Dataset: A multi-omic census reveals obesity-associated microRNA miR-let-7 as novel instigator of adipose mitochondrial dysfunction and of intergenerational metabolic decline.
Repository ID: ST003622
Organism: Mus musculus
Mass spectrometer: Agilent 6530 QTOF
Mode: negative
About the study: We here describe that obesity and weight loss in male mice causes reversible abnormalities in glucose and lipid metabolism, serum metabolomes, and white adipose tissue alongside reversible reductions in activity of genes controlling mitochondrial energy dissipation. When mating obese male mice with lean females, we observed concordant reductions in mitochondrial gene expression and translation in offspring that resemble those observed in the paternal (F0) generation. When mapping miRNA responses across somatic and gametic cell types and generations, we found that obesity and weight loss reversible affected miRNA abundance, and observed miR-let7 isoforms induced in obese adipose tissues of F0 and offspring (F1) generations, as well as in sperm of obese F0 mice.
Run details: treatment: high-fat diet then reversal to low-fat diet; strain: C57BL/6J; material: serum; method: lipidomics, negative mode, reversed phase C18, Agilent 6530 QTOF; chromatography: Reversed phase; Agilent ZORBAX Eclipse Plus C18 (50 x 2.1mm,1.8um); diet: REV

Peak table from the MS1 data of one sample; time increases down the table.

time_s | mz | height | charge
383 | 1085.722 | 3.0e3 | 1
383 | 1020.552 | 2.9e3 | 1
383 | 287.994 | 1.8e3 | -
383 | 288.027 | 1.5e3 | -
383 | 1102.560 | 1.3e3 | -
383 | 359.001 | 1.2e3 | -
383 | 938.553 | 3.2e3 | 1
383 | 1556.184 | 1.5e3 | 1
384 | 862.635 | 3.1e3 | 1
384 | 979.643 | 1.4e3 | -
384 | 886.542 | 1.3e3 | 1
384 | 1036.642 | 2.1e3 | -
384 | 422.132 | 1.9e3 | -
385 | 826.637 | 3.4e3 | 1
385 | 1532.184 | 1.7e3 | 1
385 | 914.556 | 3.6e3 | -
385 | 900.670 | 2.5e3 | 1
385 | 481.425 | 2.2e3 | 1
385 | 282.251 | 2.2e3 | -
385 | 996.557 | 2.2e3 | 1
385 | 884.641 | 1.4e3 | -
385 | 908.630 | 1.3e3 | 1
386 | 915.572 | 1.9e3 | -
386 | 225.012 | 1.6e3 | -
386 | 812.652 | 1.4e3 | 1
386 | 926.639 | 1.1e3 | -
386 | 810.563 | 2.5e3 | 1
386 | 319.229 | 1.4e3 | -
386 | 1534.195 | 1.1e3 | -
387 | 305.215 | 3.0e3 | -
387 | 546.459 | 1.2e3 | -
387 | 1104.578 | 1.6e3 | -
387 | 234.976 | 1.4e3 | -
387 | 531.445 | 1.4e3 | -
387 | 456.995 | 1.3e3 | -
387 | 423.144 | 1.2e3 | -
387 | 1118.654 | 1.2e3 | -
387 | 852.634 | 1.2e3 | -
388 | 779.571 | 2.3e3 | -
388 | 652.585 | 1.3e3 | -
